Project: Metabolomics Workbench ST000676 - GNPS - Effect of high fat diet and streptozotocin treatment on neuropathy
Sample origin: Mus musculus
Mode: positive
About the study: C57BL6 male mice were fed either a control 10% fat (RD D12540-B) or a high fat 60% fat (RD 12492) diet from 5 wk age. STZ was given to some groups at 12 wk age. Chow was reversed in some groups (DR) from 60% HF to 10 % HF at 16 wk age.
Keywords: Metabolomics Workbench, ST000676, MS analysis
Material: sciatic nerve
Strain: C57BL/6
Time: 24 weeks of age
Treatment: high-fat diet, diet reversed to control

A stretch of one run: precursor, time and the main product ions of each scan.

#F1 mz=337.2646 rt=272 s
| mass/charge | Relative |
| :--- | :--- |
| 59.0629 | 999 |
| 279.0917 | 70 |
| 321.3215 | 49 |

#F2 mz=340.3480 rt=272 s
| mass/charge | Relative |
| :--- | :--- |
| 70.0689 | 35 |
| 254.2840 | 999 |
| 270.2750 | 32 |
| 270.3160 | 38 |
| 280.2971 | 100 |
| 284.2937 | 63 |
| 298.3086 | 542 |
| 305.3128 | 110 |
| 323.3208 | 203 |

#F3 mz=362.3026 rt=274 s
| mass/charge | Relative |
| :--- | :--- |
| 155.0268 | 47 |
| 249.0683 | 164 |
| 250.0687 | 228 |
| 253.2200 | 33 |
| 259.2066 | 38 |
| 277.2192 | 40 |
| 292.2611 | 999 |
| 295.2295 | 45 |
| 305.1270 | 61 |
| 306.1321 | 184 |
| 309.2459 | 63 |
| 327.2493 | 95 |
| 327.2893 | 82 |
| 345.2663 | 125 |
| 345.2973 | 65 |

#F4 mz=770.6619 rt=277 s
| mass/charge | Relative |
| :--- | :--- |
| 296.3316 | 21 |
| 297.3341 | 28 |
| 298.3468 | 382 |
| 361.1931 | 52 |
| 417.2560 | 85 |
| 473.3184 | 183 |
| 474.3195 | 40 |
| 475.3280 | 43 |
| 770.6553 | 999 |

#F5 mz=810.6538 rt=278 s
| mass/charge | Relative |
| :--- | :--- |
| 338.3415 | 73 |
| 338.3782 | 240 |
| 361.1918 | 146 |
| 372.2611 | 43 |
| 417.2544 | 311 |
| 473.3177 | 989 |
| 810.6540 | 999 |

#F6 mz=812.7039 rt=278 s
| mass/charge | Relative |
| :--- | :--- |
| 254.2838 | 68 |
| 298.3082 | 42 |
| 339.3778 | 46 |
| 340.3208 | 429 |
| 340.3932 | 999 |
| 417.2513 | 40 |
| 418.2656 | 35 |
| 473.3181 | 106 |
| 474.3201 | 183 |
| 475.3236 | 128 |

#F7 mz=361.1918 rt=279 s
| mass/charge | Relative |
| :--- | :--- |
| 155.0277 | 32 |
| 240.9845 | 19 |
| 249.0686 | 372 |
| 301.1499 | 34 |
| 305.1304 | 300 |
| 361.1935 | 999 |

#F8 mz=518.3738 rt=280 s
| mass/charge | Relative |
| :--- | :--- |
| 249.0689 | 39 |
| 305.1303 | 80 |
| 361.1939 | 468 |
| 417.2549 | 390 |
| 473.3171 | 853 |
| 518.3750 | 999 |

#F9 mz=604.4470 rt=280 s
| mass/charge | Relative |
| :--- | :--- |
| 86.0978 | 29 |
| 115.0821 | 22 |
| 132.1095 | 34 |
| 132.1372 | 686 |
| 149.0226 | 40 |
| 279.0953 | 34 |
| 279.1669 | 26 |
| 326.2881 | 105 |
| 326.3415 | 294 |
| 326.3804 | 37 |
| 441.3233 | 22 |
| 604.4465 | 999 |

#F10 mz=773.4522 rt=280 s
| mass/charge | Relative |
| :--- | :--- |
| 301.1397 | 54 |
| 495.2987 | 999 |
| 773.4526 | 339 |

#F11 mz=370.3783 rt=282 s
| mass/charge | Relative |
| :--- | :--- |
| 59.0628 | 640 |
| 282.3155 | 50 |
| 312.3279 | 265 |
| 325.3255 | 38 |
| 352.3635 | 72 |
| 352.3982 | 42 |
| 353.3398 | 43 |
| 370.3780 | 999 |

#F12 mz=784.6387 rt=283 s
| mass/charge | Relative |
| :--- | :--- |
| 184.0762 | 75 |
| 311.3477 | 69 |
| 312.3708 | 47 |
| 361.1913 | 210 |
| 393.2974 | 41 |
| 394.3045 | 64 |
| 417.2581 | 318 |
| 473.3155 | 999 |
| 489.3006 | 55 |
| 506.3406 | 36 |
| 766.5145 | 49 |
| 784.6313 | 876 |

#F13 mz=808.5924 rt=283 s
| mass/charge | Relative |
| :--- | :--- |
| 307.2490 | 58 |
| 325.2538 | 30 |
| 335.2338 | 41 |
| 353.2480 | 289 |
| 371.2569 | 250 |
| 389.2675 | 190 |
| 496.3043 | 55 |
| 515.3152 | 70 |
| 533.3103 | 34 |
| 533.3315 | 44 |
| 623.5096 | 34 |
| 629.4872 | 37 |
| 629.5188 | 125 |
| 667.5293 | 32 |
| 773.5582 | 999 |
| 791.5554 | 95 |
| 791.5900 | 55 |
| 808.5852 | 721 |

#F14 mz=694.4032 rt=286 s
| mass/charge | Relative |
| :--- | :--- |
| 74.0962 | 73 |
| 415.2793 | 31 |
| 579.5362 | 662 |
| 677.5180 | 43 |
| 694.3986 | 999 |

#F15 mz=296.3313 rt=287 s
| mass/charge | Relative |
| :--- | :--- |
| 121.0276 | 33 |
| 149.0231 | 999 |
| 205.0862 | 203 |
| 279.1588 | 229 |
| 296.3311 | 240 |

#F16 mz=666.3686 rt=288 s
| mass/charge | Relative |
| :--- | :--- |
| 71.0641 | 16 |
| 147.0653 | 19 |
| 279.1626 | 26 |
| 301.1429 | 50 |
| 315.3462 | 17 |
| 326.3434 | 17 |
| 371.3082 | 18 |
| 371.3331 | 18 |
| 388.3329 | 22 |
| 388.3461 | 18 |
| 509.1932 | 35 |
| 525.4856 | 21 |
| 551.4834 | 60 |
| 565.2504 | 21 |
| 621.3088 | 394 |
| 621.3537 | 22 |
| 664.2399 | 19 |
| 666.3727 | 999 |

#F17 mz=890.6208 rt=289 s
| mass/charge | Relative |
| :--- | :--- |
| 270.3150 | 623 |
| 506.2389 | 19 |
| 718.4966 | 44 |
| 830.5129 | 46 |
| 854.8137 | 30 |
| 872.6692 | 20 |
| 873.4741 | 30 |
| 890.6124 | 999 |

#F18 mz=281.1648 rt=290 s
| mass/charge | Relative |
| :--- | :--- |
| 121.0274 | 43 |
| 122.0309 | 42 |
| 123.0345 | 45 |
| 149.0227 | 593 |
| 150.0259 | 905 |
| 151.0280 | 999 |
| 205.0847 | 41 |
| 206.0889 | 96 |
| 207.0922 | 217 |
| 281.1660 | 355 |

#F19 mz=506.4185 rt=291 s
| mass/charge | Relative |
| :--- | :--- |
| 88.1127 | 999 |
| 116.1416 | 35 |
| 321.1335 | 59 |
| 334.3459 | 120 |
| 377.1870 | 149 |
| 433.2345 | 137 |
| 448.3983 | 35 |
| 489.3048 | 469 |
| 489.4182 | 97 |

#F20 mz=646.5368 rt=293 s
| mass/charge | Relative |
| :--- | :--- |
| 88.1139 | 38 |
| 307.2372 | 31 |
| 353.2435 | 202 |
| 368.3523 | 999 |
| 368.4246 | 172 |
| 371.2508 | 205 |
| 389.2728 | 168 |
| 629.5269 | 52 |

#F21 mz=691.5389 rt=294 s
| mass/charge | Relative |
| :--- | :--- |
| 184.0735 | 95 |
| 301.1405 | 269 |
| 413.2658 | 999 |
| 691.5370 | 335 |

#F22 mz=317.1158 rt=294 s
| mass/charge | Relative |
| :--- | :--- |
| 98.9726 | 16 |
| 163.1102 | 62 |
| 216.9415 | 36 |
| 256.9603 | 180 |
| 256.9745 | 84 |
| 274.9690 | 53 |
| 299.2550 | 28 |
| 317.1128 | 999 |

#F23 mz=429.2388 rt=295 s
| mass/charge | Relative |
| :--- | :--- |
| 59.0651 | 40 |
| 88.1103 | 27 |
| 314.2856 | 19 |
| 324.9745 | 38 |
| 383.3237 | 80 |
| 383.3376 | 21 |
| 393.4395 | 21 |
| 411.3708 | 36 |
| 411.4432 | 11 |
| 412.1770 | 7 |
| 412.3604 | 7 |
| 429.2373 | 999 |

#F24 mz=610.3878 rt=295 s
| mass/charge | Relative |
| :--- | :--- |
| 149.0979 | 43 |
| 184.0749 | 123 |
| 185.0757 | 57 |
| 235.1432 | 41 |
| 249.1606 | 41 |
| 251.1787 | 78 |
| 267.1706 | 33 |
| 353.2363 | 35 |
| 355.0701 | 36 |
| 383.2377 | 106 |
| 397.2559 | 39 |
| 431.3834 | 50 |
| 473.3246 | 185 |
| 503.3374 | 53 |
| 515.3154 | 36 |
| 532.3459 | 46 |
| 592.4659 | 42 |
| 610.3935 | 999 |

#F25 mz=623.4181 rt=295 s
| mass/charge | Relative |
| :--- | :--- |
| 59.0643 | 79 |
| 270.3109 | 59 |
| 270.3257 | 9 |
| 286.2428 | 13 |
| 337.2782 | 62 |
| 525.3666 | 18 |
| 545.2771 | 24 |
| 567.2476 | 19 |
| 623.4161 | 999 |

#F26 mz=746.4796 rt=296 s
| mass/charge | Relative |
| :--- | :--- |
| 133.1009 | 35 |
| 235.1484 | 59 |
| 237.1654 | 65 |
| 251.1759 | 51 |
| 265.1542 | 34 |
| 267.1781 | 42 |
| 355.3882 | 34 |
| 356.3922 | 110 |
| 383.2413 | 96 |
| 397.2593 | 60 |
| 471.3036 | 33 |
| 473.3211 | 65 |
| 487.3458 | 34 |
| 515.3186 | 48 |
| 591.3998 | 139 |
| 603.3978 | 62 |
| 621.4052 | 64 |
| 746.4805 | 999 |

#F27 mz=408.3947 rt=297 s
| mass/charge | Relative |
| :--- | :--- |
| 71.0877 | 32 |
| 113.1344 | 30 |
| 149.0231 | 999 |
| 167.0338 | 132 |
| 261.1472 | 38 |
| 279.1572 | 98 |
| 391.2856 | 700 |

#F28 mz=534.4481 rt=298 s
| mass/charge | Relative |
| :--- | :--- |
| 59.0631 | 62 |
| 102.1300 | 41 |
| 144.1131 | 73 |
| 219.0870 | 60 |
| 256.2650 | 242 |
| 377.2169 | 275 |
| 397.0325 | 161 |
| 418.2548 | 124 |
| 439.1396 | 339 |
| 440.4938 | 170 |
| 488.3491 | 45 |
| 489.3161 | 89 |
| 489.3398 | 999 |
| 493.3389 | 673 |
| 502.4209 | 181 |
| 517.3105 | 184 |

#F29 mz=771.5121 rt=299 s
| mass/charge | Relative |
| :--- | :--- |
| 59.0621 | 38 |
| 184.0769 | 8 |
| 284.3325 | 128 |
| 284.3539 | 5 |
| 285.1739 | 8 |
| 285.3331 | 79 |
| 413.2698 | 14 |
| 443.2790 | 7 |
| 713.5318 | 8 |
| 771.5094 | 999 |

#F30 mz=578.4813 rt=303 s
| mass/charge | Relative |
| :--- | :--- |
| 299.3478 | 59 |
| 300.3261 | 999 |
| 511.1967 | 34 |
| 520.4673 | 34 |
| 543.4917 | 44 |
| 561.4957 | 36 |
